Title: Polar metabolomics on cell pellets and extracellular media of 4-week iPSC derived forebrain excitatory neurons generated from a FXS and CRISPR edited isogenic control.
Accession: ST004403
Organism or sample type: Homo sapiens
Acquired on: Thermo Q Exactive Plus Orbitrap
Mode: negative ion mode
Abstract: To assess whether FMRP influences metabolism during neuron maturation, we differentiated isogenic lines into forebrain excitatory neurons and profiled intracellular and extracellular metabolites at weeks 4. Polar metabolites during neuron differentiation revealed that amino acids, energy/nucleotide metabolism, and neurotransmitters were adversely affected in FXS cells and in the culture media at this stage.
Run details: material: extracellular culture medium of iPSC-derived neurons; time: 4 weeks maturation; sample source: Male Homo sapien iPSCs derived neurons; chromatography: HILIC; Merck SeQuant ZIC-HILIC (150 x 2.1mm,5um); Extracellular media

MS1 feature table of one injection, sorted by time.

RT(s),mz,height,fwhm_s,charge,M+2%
11,80.964,4.9e5,25,-,-
21,115.075,3.6e5,12,-,-
23,114.018,1.3e5,7,-,-
24,132.056,7.6e5,7,-,-
24,112.984,3.2e5,9,-,-
34,171.067,9.0e5,7,1,-
34,121.051,8.9e5,7,-,-
34,92.024,8.3e5,7,-,-
34,123.055,8.2e5,7,-,-
34,136.051,8.1e5,7,-,-
34,133.051,8.0e5,7,1,-
34,150.066,8.0e5,7,-,-
34,159.067,7.5e5,6,-,-
34,186.078,6.6e5,6,-,-
34,122.035,6.6e5,7,-,-
34,81.044,6.4e5,7,-,-
34,163.062,6.3e5,7,-,-
34,124.050,6.3e5,7,-,-
34,107.024,6.0e5,7,-,-
34,107.043,6.0e5,7,-,-
34,82.040,5.8e5,9,-,-
34,147.067,5.7e5,7,-,-
34,175.062,4.9e5,6,-,-
34,162.066,4.5e5,7,-,-
34,110.035,4.4e5,7,-,-
34,75.007,4.1e5,16,-,-
34,189.078,4.0e5,7,-,-
34,198.078,4.0e5,7,-,-
34,144.056,3.8e5,7,-,-
34,177.077,3.8e5,6,-,-
34,146.071,3.7e5,7,-,-
34,138.066,3.7e5,7,-,-
34,111.055,3.7e5,9,-,-
34,173.082,3.7e5,6,-,-
34,95.024,3.7e5,7,-,-
34,93.008,3.6e5,7,-,-
34,108.019,3.6e5,6,-,-
34,172.062,3.6e5,6,-,-
34,114.018,3.5e5,7,-,-
34,112.984,3.4e5,18,-,-
